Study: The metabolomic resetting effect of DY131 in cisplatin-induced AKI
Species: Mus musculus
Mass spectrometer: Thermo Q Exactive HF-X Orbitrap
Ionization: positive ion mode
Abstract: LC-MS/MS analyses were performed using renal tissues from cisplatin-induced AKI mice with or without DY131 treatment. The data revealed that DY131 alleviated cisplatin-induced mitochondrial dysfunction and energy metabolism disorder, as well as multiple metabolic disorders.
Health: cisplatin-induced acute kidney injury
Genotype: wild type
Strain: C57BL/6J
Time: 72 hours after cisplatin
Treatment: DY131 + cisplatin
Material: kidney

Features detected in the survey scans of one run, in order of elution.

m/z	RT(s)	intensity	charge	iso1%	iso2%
272.1	678	7.7e3	-	-	-
812.5	678	7.0e3	-	-	-
351.2	678	6.4e3	-	-	-
194.2	679	1.2e5	-	-	-
241.1	679	1.1e4	-	-	-
338.1	679	1.0e4	-	-	-
307.2	679	5.7e3	-	-	-
124.1	680	6.8e4	-	-	-
902.8	680	7.9e3	-	-	-
162.1	681	5.4e4	-	-	-
80.0	681	3.6e4	-	-	-
254.1	681	9.7e3	-	-	-
137.0	682	2.8e5	-	-	-
169.1	682	2.2e5	-	-	-
226.2	682	1.5e5	-	-	-
95.1	682	5.2e4	-	-	-
312.2	682	4.1e4	-	-	-
85.0	682	2.4e4	-	-	-
177.1	682	1.6e4	-	-	-
761.6	682	9.3e3	-	-	-
196.1	683	8.1e3	-	-	-
194.2	684	1.2e5	-	-	-
182.1	684	3.7e4	-	-	-
124.1	685	7.4e4	-	-	-
810.6	685	8.4e3	-	-	-
121.1	686	1.7e4	-	-	-
352.3	686	7.5e3	-	-	-
417.2	686	6.9e3	-	-	-
288.3	687	1.9e5	-	-	-
236.1	687	2.6e4	-	-	-
792.6	687	1.7e4	-	-	-
784.6	687	7.7e3	-	-	-
304.1	687	7.6e3	-	-	-
213.2	688	2.0e4	-	-	-
768.6	689	1.0e4	-	-	-
194.2	690	1.2e5	-	-	-
85.1	690	3.1e4	-	-	-
365.1	690	7.7e3	-	-	-
95.1	692	4.8e4	-	-	-
786.6	692	8.2e3	-	-	-
251.0	692	8.0e3	-	-	-
351.2	692	6.0e3	-	-	-
124.1	692	7.7e4	-	-	-
236.1	692	2.7e4	-	-	-
810.6	692	7.4e3	-	-	-
194.2	693	1.3e5	-	-	-
214.1	693	6.6e3	-	-	-
288.3	694	1.9e5	-	-	-
759.6	694	1.1e4	-	-	-
808.6	694	8.3e3	-	-	-
216.1	694	8.0e3	-	-	-
161.1	694	7.9e3	-	-	-
256.3	695	8.2e4	-	-	-
203.0	695	6.4e3	-	-	-
182.1	696	2.8e4	-	-	-
200.1	696	1.4e4	-	-	-
85.1	697	3.2e4	-	-	-
198.1	697	1.3e4	-	-	-
196.2	697	8.7e3	-	-	-
113.1	698	5.5e4	-	-	-
104.1	699	2.2e5	-	-	-
260.2	699	9.6e3	-	-	-
160.1	700	1.0e4	-	-	-
347.1	700	8.1e3	-	-	-
288.3	701	2.0e5	-	-	-
381.2	701	6.8e3	-	-	-
236.1	703	2.6e4	-	-	-
72.1	703	7.1e3	-	-	-
351.2	703	6.8e3	-	-	-
187.1	704	5.3e4	-	-	-
217.1	704	6.6e3	-	-	-
137.0	706	2.2e5	-	-	-
113.1	706	5.1e4	-	-	-
106.1	706	2.6e4	-	-	-
386.1	706	9.2e3	-	-	-
169.1	707	1.9e5	-	-	-
85.1	707	3.3e4	-	-	-
161.1	707	1.0e4	-	-	-
352.3	707	7.5e3	-	-	-
612.2	707	6.5e3	-	-	-
179.1	708	2.7e4	-	-	-
439.2	708	8.0e3	-	-	-
278.1	708	6.1e3	-	-	-
256.3	709	9.1e4	-	-	-
182.1	709	2.8e4	-	-	-
338.1	709	9.3e3	-	-	-
295.1	709	7.7e3	-	-	-
104.1	711	2.1e5	-	-	-
179.1	711	2.8e4	-	-	-
203.0	713	8.2e3	-	-	-
768.5	713	6.3e3	-	-	-
288.3	714	1.8e5	-	-	-
169.1	715	1.8e5	-	-	-
213.2	715	1.9e4	-	-	-
